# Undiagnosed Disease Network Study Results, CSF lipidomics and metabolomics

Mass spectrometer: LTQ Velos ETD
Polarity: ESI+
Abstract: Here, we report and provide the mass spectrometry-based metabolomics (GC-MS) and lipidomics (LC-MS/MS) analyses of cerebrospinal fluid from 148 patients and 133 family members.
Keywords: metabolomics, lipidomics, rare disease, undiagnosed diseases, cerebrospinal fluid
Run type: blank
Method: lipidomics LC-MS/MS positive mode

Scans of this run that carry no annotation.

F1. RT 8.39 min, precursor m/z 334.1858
S (>30%): 97.103 / 101.019 / 109.110 / 113.007 / 115.073 / 167.192 / 171.126 / 299.119 / 316.248 / 317.172
M (10-30%): 99.053 / 111.064 / 123.148 / 131.073 / 141.128 / 149.032 / 157.080 / 169.081 / 187.134 / 204.166 / 257.279 / 274.168
W (<10%): 125.127 / 137.173 / 139.106 / 143.022 / 155.111 / 183.102 / 229.050 / 247.219 / 249.169 / 249.921 / 275.040 / 277.128 / 293.002 / 297.945

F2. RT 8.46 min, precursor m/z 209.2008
S (>30%): 149.073 / 167.037 / 182.206 / 191.154
M (10-30%): 139.101
W (<10%): 123.143 / 151.083 / 163.186 / 177.220

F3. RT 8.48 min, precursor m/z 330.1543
S (>30%): 270.184 / 313.174
M (10-30%): 186.069 / 207.028 / 253.120 / 267.236 / 269.228 / 270.865 / 312.181
W (<10%): 137.143 / 145.144 / 169.177 / 183.198 / 184.071 / 195.123 / 197.191 / 215.197 / 227.228 / 237.281 / 238.256 / 245.068 / 251.286 / 255.163 / 258.119 / 272.223 / 273.142 / 274.207 / 281.148 / 283.137 / 285.217 / 287.240 / 288.218 / 294.205 / 295.195 / 304.074 / 311.031

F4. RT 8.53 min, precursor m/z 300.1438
S (>30%): 282.176 / 283.145
W (<10%): 142.118 / 170.116 / 185.184 / 214.161 / 214.913 / 225.169 / 226.217 / 228.020 / 230.194 / 236.095 / 237.244 / 238.197 / 239.014 / 240.076 / 241.140 / 242.005 / 254.098 / 258.197 / 259.146 / 265.152 / 267.192 / 271.265

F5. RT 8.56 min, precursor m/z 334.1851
S (>30%): 97.105 / 169.159 / 171.148 / 299.088 / 316.248 / 317.115
M (10-30%): 99.129 / 109.147 / 111.130 / 113.095 / 115.103 / 123.061 / 141.089 / 149.144 / 155.143 / 167.046 / 204.105 / 248.778 / 257.087 / 274.187
W (<10%): 95.109 / 124.996 / 131.099 / 151.135 / 157.128 / 173.124 / 185.162 / 187.129 / 195.088 / 203.059 / 267.186 / 271.176 / 277.017 / 285.155 / 289.107 / 291.995

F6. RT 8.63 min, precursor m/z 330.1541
S (>30%): 186.103 / 207.057 / 270.231 / 312.214 / 313.115
M (10-30%): 169.014 / 245.074 / 253.138 / 258.160 / 267.156 / 268.173 / 271.292 / 272.121
W (<10%): 85.111 / 125.077 / 145.003 / 179.204 / 187.219 / 213.036 / 214.091 / 216.199 / 218.984 / 238.216 / 248.050 / 252.074 / 254.108 / 255.254 / 256.048 / 257.163 / 269.074 / 272.853 / 274.145 / 288.129 / 294.330 / 295.137 / 308.016

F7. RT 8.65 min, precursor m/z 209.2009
S (>30%): 149.003 / 167.141 / 191.126
M (10-30%): 139.072 / 163.048 / 182.224
W (<10%): 112.997 / 123.121 / 133.166 / 151.167 / 153.148 / 165.036 / 173.157 / 181.084

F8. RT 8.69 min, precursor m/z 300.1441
S (>30%): 282.138 / 283.223
M (10-30%): 212.196 / 240.068 / 272.198
W (<10%): 113.059 / 123.160 / 124.121 / 130.164 / 140.120 / 165.148 / 168.131 / 183.097 / 200.117 / 202.216 / 207.186 / 211.191 / 213.135 / 214.169 / 214.968 / 241.101 / 242.283 / 243.173 / 243.865 / 255.282 / 258.099 / 259.055

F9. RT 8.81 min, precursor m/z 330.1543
S (>30%): 207.151 / 270.178 / 312.278 / 313.120
M (10-30%): 169.115 / 186.022 / 244.996 / 253.160 / 271.125 / 295.154
W (<10%): 121.125 / 124.101 / 133.956 / 145.151 / 166.949 / 191.816 / 200.010 / 211.117 / 213.244 / 219.188 / 242.888 / 246.264 / 249.232 / 250.794 / 253.930 / 255.216 / 256.164 / 267.258 / 272.322 / 274.164 / 284.111 / 285.202 / 288.991 / 292.122 / 299.901 / 302.376

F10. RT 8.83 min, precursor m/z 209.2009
S (>30%): 149.041 / 167.056 / 191.072
M (10-30%): 139.130 / 182.222
W (<10%): 95.127 / 123.120 / 150.982 / 152.093 / 153.143 / 163.214 / 181.172

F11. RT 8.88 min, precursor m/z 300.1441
S (>30%): 282.153 / 283.122
M (10-30%): 240.191 / 241.157 / 254.143
W (<10%): 90.105 / 109.084 / 123.126 / 137.107 / 163.126 / 168.066 / 177.180 / 184.236 / 195.208 / 199.151 / 208.088 / 210.201 / 212.164 / 225.254 / 227.176 / 243.182 / 244.121 / 255.028 / 256.109 / 258.253 / 261.261 / 264.198 / 265.206

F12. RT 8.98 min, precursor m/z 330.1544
S (>30%): 207.120 / 270.013 / 312.171 / 313.115
M (10-30%): 169.117 / 186.122 / 253.248 / 268.319 / 295.102
W (<10%): 111.058 / 130.158 / 145.121 / 165.093 / 173.195 / 182.020 / 187.177 / 198.177 / 203.162 / 208.942 / 225.181 / 227.155 / 235.091 / 244.926 / 253.905 / 256.258 / 257.024 / 258.288 / 267.097 / 271.014 / 272.198 / 273.218 / 284.138 / 289.016 / 294.305 / 296.130 / 311.135

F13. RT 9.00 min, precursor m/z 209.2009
S (>30%): 149.014 / 167.102 / 191.080
M (10-30%): 139.165 / 151.060 / 182.176
W (<10%): 99.088 / 100.139 / 121.038 / 153.160 / 163.032 / 166.211 / 177.052

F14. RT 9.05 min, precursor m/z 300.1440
S (>30%): 282.202 / 283.121
M (10-30%): 240.199
W (<10%): 106.147 / 123.150 / 168.124 / 179.192 / 186.151 / 199.253 / 207.170 / 211.053 / 223.249 / 242.137 / 254.219 / 256.229 / 258.248 / 264.217 / 265.245 / 278.764 / 281.114

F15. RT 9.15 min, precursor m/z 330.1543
S (>30%): 330.150
M (10-30%): 270.046 / 312.256 / 313.202
W (<10%): 94.080 / 123.089 / 130.018 / 169.126 / 181.078 / 183.078 / 185.996 / 187.057 / 188.149 / 195.139 / 203.166 / 206.082 / 207.230 / 217.134 / 238.174 / 242.193 / 245.181 / 248.107 / 253.274 / 254.250 / 257.306 / 258.146 / 270.953 / 272.075 / 272.987 / 274.108 / 277.162 / 285.034 / 288.238 / 294.179 / 295.217 / 328.203

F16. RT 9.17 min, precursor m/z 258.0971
S (>30%): 241.085
M (10-30%): 213.111 / 240.269
W (<10%): 158.109 / 164.190 / 170.106 / 184.216 / 199.083 / 200.068 / 201.051 / 214.187 / 223.212 / 234.878 / 244.943

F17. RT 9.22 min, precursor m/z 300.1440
S (>30%): 282.177 / 283.155
M (10-30%): 240.252 / 242.090
W (<10%): 113.145 / 123.167 / 138.134 / 142.972 / 153.017 / 168.162 / 174.092 / 199.189 / 212.271 / 214.980 / 224.207 / 225.117 / 230.167 / 232.141 / 241.026 / 242.971 / 244.268 / 245.105 / 253.249 / 254.221 / 258.146 / 259.062 / 264.294 / 265.191 / 270.170

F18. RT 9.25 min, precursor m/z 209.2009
S (>30%): 149.080 / 167.077 / 191.124
M (10-30%): 139.176
W (<10%): 119.087 / 123.121 / 135.150 / 150.913 / 152.007 / 166.218 / 173.183 / 181.198

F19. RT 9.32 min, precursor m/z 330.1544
S (>30%): 207.205 / 270.174 / 313.243
M (10-30%): 145.168 / 169.174 / 186.178 / 245.022 / 253.138 / 256.124 / 267.189 / 268.307 / 269.260 / 271.256 / 272.204 / 295.171 / 311.256
W (<10%): 119.973 / 133.115 / 171.109 / 182.126 / 184.166 / 185.106 / 215.030 / 223.070 / 230.020 / 231.155 / 238.210 / 240.170 / 242.293 / 243.736 / 255.189 / 273.214 / 274.099 / 284.992 / 288.797 / 294.184

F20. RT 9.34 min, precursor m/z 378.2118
S (>30%): 99.022 / 317.841 / 360.234 / 361.251
M (10-30%): 95.112 / 97.049 / 101.052 / 115.145 / 123.159 / 141.022 / 155.047 / 157.052 / 173.141 / 293.141 / 315.030 / 320.224 / 335.333 / 336.262 / 342.158 / 343.169
W (<10%): 109.014 / 113.026 / 139.125 / 231.096 / 238.208 / 273.244 / 277.951 / 286.192 / 290.222 / 316.345 / 319.173 / 333.281 / 336.977 / 348.301 / 355.265 / 369.829

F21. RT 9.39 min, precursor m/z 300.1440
S (>30%): 283.108 / 300.146
M (10-30%): 282.097
W (<10%): 81.111 / 156.078 / 165.887 / 187.025 / 196.174 / 200.206 / 211.207 / 215.130 / 224.991 / 237.170 / 240.131 / 241.135 / 242.113 / 243.006 / 254.277 / 255.277 / 256.194 / 259.168 / 264.190

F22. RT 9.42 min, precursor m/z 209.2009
S (>30%): 149.045 / 167.078 / 191.101
M (10-30%): 139.126 / 151.120
W (<10%): 81.117 / 109.140 / 113.041 / 123.146 / 152.169 / 153.119 / 163.192 / 165.172 / 177.124 / 181.168 / 192.091

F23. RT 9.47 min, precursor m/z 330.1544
S (>30%): 270.264 / 312.189 / 313.211
M (10-30%): 186.099 / 207.118 / 253.244 / 256.221 / 271.154 / 272.222 / 295.281
W (<10%): 119.055 / 125.113 / 130.131 / 148.190 / 157.097 / 167.166 / 169.077 / 182.115 / 186.984 / 210.975 / 213.259 / 217.197 / 225.182 / 228.004 / 229.061 / 238.261 / 245.038 / 245.904 / 252.151 / 258.185 / 267.071 / 273.202 / 285.996 / 287.035 / 294.299 / 301.158

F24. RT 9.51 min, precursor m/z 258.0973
S (>30%): 240.147 / 241.073
M (10-30%): 223.099
W (<10%): 81.011 / 112.083 / 153.061 / 158.109 / 160.153 / 166.028 / 168.102 / 172.963 / 186.212 / 198.181 / 200.037 / 201.073 / 212.107 / 213.154 / 214.954 / 216.264 / 222.108 / 230.250

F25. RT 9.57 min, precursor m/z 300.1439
S (>30%): 282.190 / 283.086
M (10-30%): 240.994
W (<10%): 123.110 / 139.017 / 169.079 / 169.836 / 175.882 / 183.147 / 207.126 / 208.079 / 211.184 / 216.184 / 237.130 / 240.198 / 242.260 / 252.025 / 254.167 / 257.119 / 258.237 / 265.082 / 272.192 / 287.808

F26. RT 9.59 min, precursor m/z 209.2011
S (>30%): 149.114 / 167.134 / 191.091
M (10-30%): 139.151 / 182.236
W (<10%): 113.070 / 123.093 / 124.936 / 133.124 / 135.066 / 151.176 / 153.200 / 165.172 / 177.129 / 181.130 / 192.803

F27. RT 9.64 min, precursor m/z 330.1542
S (>30%): 186.172 / 207.084 / 270.050 / 312.360 / 313.229
M (10-30%): 169.154 / 253.111 / 256.242 / 268.235 / 272.220 / 311.364
W (<10%): 112.093 / 125.142 / 130.057 / 137.079 / 145.112 / 167.097 / 181.091 / 187.044 / 196.930 / 229.181 / 238.295 / 243.989 / 245.077 / 251.171 / 255.094 / 258.089 / 263.099 / 271.064 / 273.134 / 274.299 / 283.174 / 284.205 / 285.159 / 286.076 / 294.952

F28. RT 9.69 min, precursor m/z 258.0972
S (>30%): 241.123
M (10-30%): 198.046 / 240.201
W (<10%): 90.037 / 139.154 / 157.810 / 186.115 / 200.140 / 202.222 / 213.227 / 215.130 / 216.057 / 223.120 / 226.153 / 230.287 / 241.881

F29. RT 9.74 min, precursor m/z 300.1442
S (>30%): 282.177 / 283.277
M (10-30%): 272.273
W (<10%): 101.108 / 109.058 / 132.174 / 155.107 / 168.147 / 199.200 / 223.279 / 224.984 / 236.767 / 241.068 / 242.160 / 243.096 / 252.776 / 254.242 / 264.135 / 265.137 / 291.353

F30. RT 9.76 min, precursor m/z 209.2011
S (>30%): 148.993 / 167.132 / 191.062
M (10-30%): 139.089 / 153.150
W (<10%): 100.118 / 111.094 / 113.118 / 121.137 / 133.035 / 135.016 / 137.065 / 151.111 / 163.212 / 166.104 / 173.069 / 181.164 / 191.968

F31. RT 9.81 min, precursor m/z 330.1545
S (>30%): 270.268 / 312.943
M (10-30%): 169.118 / 186.096 / 207.172 / 245.201 / 253.057 / 268.321 / 272.097 / 295.174 / 311.760
W (<10%): 73.035 / 123.026 / 124.099 / 137.125 / 139.038 / 145.093 / 148.080 / 182.156 / 184.116 / 203.136 / 209.000 / 227.842 / 254.182 / 255.256 / 256.244 / 257.158 / 259.216 / 269.310 / 270.964 / 273.153 / 274.090 / 284.205 / 285.229 / 300.262 / 308.201

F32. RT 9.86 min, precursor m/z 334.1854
S (>30%): 97.117 / 100.997 / 112.998 / 115.056 / 171.023 / 316.113 / 317.132
M (10-30%): 99.053 / 109.116 / 111.121 / 123.098 / 131.141 / 139.142 / 141.003 / 149.030 / 155.104 / 157.081 / 167.167 / 169.165 / 187.184 / 190.992 / 257.131 / 274.050 / 274.916 / 276.336 / 290.960 / 299.113
W (<10%): 95.102 / 173.089 / 203.050 / 204.063 / 243.147 / 247.208 / 271.256 / 289.159 / 306.147

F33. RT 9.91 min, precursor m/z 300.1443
S (>30%): 282.157 / 283.189
M (10-30%): 240.159 / 241.031 / 254.201
W (<10%): 123.126 / 158.157 / 167.937 / 170.070 / 175.196 / 177.095 / 187.190 / 198.081 / 208.042 / 212.159 / 214.952 / 219.001 / 223.188 / 225.102 / 236.150 / 237.233 / 242.069 / 245.159 / 257.172 / 258.911 / 265.286 / 267.272 / 269.334 / 272.203 / 274.288

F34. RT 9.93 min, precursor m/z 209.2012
S (>30%): 149.060 / 167.090 / 191.154
M (10-30%): 139.125 / 151.128 / 182.203
W (<10%): 95.054 / 109.091 / 113.147 / 123.097 / 127.091 / 135.130 / 137.046 / 147.128 / 152.152 / 153.093 / 163.165 / 165.021 / 177.154 / 181.157

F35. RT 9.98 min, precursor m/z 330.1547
S (>30%): 312.127 / 313.056
M (10-30%): 169.100 / 186.124 / 207.123 / 253.117 / 256.214 / 268.222 / 270.148 / 271.056 / 272.164 / 295.150
W (<10%): 143.069 / 145.109 / 148.147 / 161.037 / 181.104 / 187.188 / 197.105 / 201.952 / 206.126 / 209.187 / 210.941 / 242.150 / 245.100 / 254.169 / 255.207 / 259.106 / 267.275 / 269.021 / 273.143 / 274.021 / 284.200 / 285.195 / 294.198 / 302.089

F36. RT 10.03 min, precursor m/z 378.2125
S (>30%): 99.072 / 292.973 / 318.017 / 337.174 / 360.394 / 361.257
M (10-30%): 101.093 / 111.126 / 113.141 / 137.118 / 155.058 / 157.183 / 195.248 / 210.115 / 246.076 / 255.278 / 276.146 / 297.071 / 314.862 / 319.047 / 320.065 / 321.050 / 332.166 / 343.215
W (<10%): 125.118 / 191.006 / 248.268 / 257.322 / 262.236 / 268.252 / 288.211 / 293.926 / 311.229 / 334.097 / 350.292 / 355.115

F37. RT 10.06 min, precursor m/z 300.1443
S (>30%): 282.089 / 283.128
M (10-30%): 265.145
W (<10%): 124.026 / 133.086 / 147.114 / 148.011 / 155.115 / 168.191 / 169.012 / 169.867 / 176.180 / 182.219 / 188.087 / 203.187 / 207.264 / 214.960 / 223.245 / 224.946 / 226.026 / 226.986 / 238.129 / 241.138 / 242.131 / 247.072 / 253.207 / 254.058 / 255.247 / 256.032 / 257.082 / 257.833 / 259.235 / 264.176 / 270.088 / 272.140

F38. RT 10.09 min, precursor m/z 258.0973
S (>30%): 241.194
M (10-30%): 198.013 / 240.152
W (<10%): 136.160 / 181.233 / 199.144 / 203.024 / 213.160 / 215.899 / 217.025 / 221.888 / 223.073 / 230.010 / 235.747

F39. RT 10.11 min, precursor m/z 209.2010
S (>30%): 149.037 / 167.049 / 191.007
M (10-30%): 100.080 / 139.092 / 182.201
W (<10%): 81.065 / 109.126 / 111.144 / 113.141 / 135.128 / 145.089 / 147.189 / 151.147 / 153.074 / 163.075 / 165.165 / 173.148 / 181.181

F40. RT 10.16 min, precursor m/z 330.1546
S (>30%): 186.114 / 207.134 / 270.237 / 312.220 / 313.186
M (10-30%): 169.054 / 245.065 / 253.024 / 268.311 / 271.865 / 295.134
W (<10%): 123.120 / 130.050 / 145.150 / 167.114 / 183.125 / 187.153 / 197.109 / 198.006 / 237.209 / 238.910 / 249.005 / 255.267 / 256.111 / 267.134 / 271.149 / 272.724 / 277.261 / 284.324 / 285.211 / 286.080 / 286.979 / 289.116 / 294.108 / 299.207 / 311.202
